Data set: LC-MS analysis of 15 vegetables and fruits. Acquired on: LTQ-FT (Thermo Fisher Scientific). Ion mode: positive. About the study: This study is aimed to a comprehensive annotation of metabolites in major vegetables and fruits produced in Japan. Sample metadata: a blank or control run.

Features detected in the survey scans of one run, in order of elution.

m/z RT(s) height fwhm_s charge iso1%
376.288 4296 5.4e3 29 - -
581.452 4296 5.1e3 16 - -
526.079 4296 4.7e3 14 - -
613.756 4296 4.5e3 18 - -
552.381 4296 3.9e3 16 - -
198.185 4298 3.9e3 56 - -
581.433 4303 6.6e3 25 - -
526.071 4303 5.8e3 27 - -
649.849 4303 5.2e3 20 - -
690.462 4303 5.2e3 36 - -
373.240 4303 3.6e3 70 - -
1380.878 4303 3.4e3 16 - -
328.275 4305 3.2e3 130 - -
526.055 4316 6.2e3 18 - -
342.254 4316 3.5e3 14 - -
526.049 4319 6.3e3 16 - -
613.726 4319 6.2e3 11 - -
649.825 4319 5.5e3 14 - -
690.437 4319 5.0e3 18 - -
552.352 4319 4.9e3 14 - -
480.309 4319 4.5e3 14 - -
736.468 4319 3.9e3 16 - -
502.140 4319 3.3e3 14 - -
409.156 4319 3.1e3 18 - -
690.451 4321 4.1e3 16 - -
564.301 4321 3.8e3 20 - -
581.448 4325 6.8e3 25 - -
613.749 4325 6.5e3 27 - -
552.376 4325 5.4e3 25 - -
690.466 4325 5.2e3 25 - -
480.329 4325 4.7e3 27 - -
441.901 4325 3.5e3 47 - -
649.850 4328 5.6e3 25 - -
355.230 4328 4.3e3 14 - -
736.495 4328 4.1e3 25 - -
357.245 4328 3.9e3 34 - -
502.162 4328 3.5e3 25 - -
376.287 4330 5.9e3 23 - -
613.738 4334 6.5e3 32 - -
736.482 4334 3.8e3 23 - -
380.950 4334 3.2e3 23 - -
345.282 4337 4.6e3 27 - -
480.320 4337 4.5e3 20 - -
512.273 4339 5.5e3 69 - -
581.430 4344 8.0e3 27 - -
359.261 4344 7.4e3 83 - -
690.439 4344 5.2e3 11 - -
381.243 4344 4.6e3 27 - -
355.230 4344 4.5e3 18 - -
392.287 4344 3.4e3 31 - -
502.142 4344 3.3e3 36 - -
376.288 4346 5.7e3 18 1 27
325.256 4346 3.2e3 13 - -
198.185 4348 3.9e3 63 - -
342.254 4348 3.8e3 22 - -
1104.697 4348 3.4e3 16 - -
345.282 4350 4.0e3 9 - -
357.245 4350 3.9e3 18 - -
480.311 4352 4.9e3 29 - -
526.044 4355 5.7e3 16 - -
736.456 4357 3.5e3 13 - -
404.200 4359 7.8e3 14 - -
267.123 4359 4.7e3 9 - -
409.155 4359 4.2e3 31 - -
552.359 4361 7.1e3 11 - -
649.827 4361 6.9e3 36 - -
795.335 4361 5.7e3 16 1 54
457.233 4361 3.7e3 16 - -
387.174 4364 7.4e3 20 1 25
552.379 4364 6.5e3 11 - -
409.171 4364 3.3e3 7 - -
581.440 4366 8.2e3 13 - -
649.847 4366 6.9e3 13 - -
480.322 4366 6.1e3 9 - -
502.154 4366 3.9e3 13 - -
344.269 4366 3.2e3 29 - -
433.241 4368 4.8e3 27 - -
789.071 4368 3.8e3 33 - -
581.422 4370 7.2e3 25 - -
690.435 4370 5.7e3 9 - -
480.304 4370 4.3e3 29 - -
441.886 4370 3.6e3 36 - -
266.233 4373 4.7e3 38 - -
690.421 4373 4.1e3 9 - -
325.255 4373 3.4e3 16 - -
552.332 4375 4.2e3 11 - -
581.410 4375 4.1e3 11 - -
480.296 4375 3.3e3 13 - -
357.245 4379 3.9e3 18 - -
391.284 4381 7.7e3 18 - -
376.287 4381 4.9e3 26 - -
581.450 4384 7.8e3 15 - -
271.188 4388 5.4e3 10 - -
345.282 4392 4.9e3 28 - -
357.245 4392 4.0e3 10 - -
327.690 4394 5.4e3 12 - -
359.261 4428 7.7e3 20 - -
334.765 4430 5.3e3 18 - -
345.281 4434 4.4e3 7 - -
357.245 4434 4.0e3 12 - -
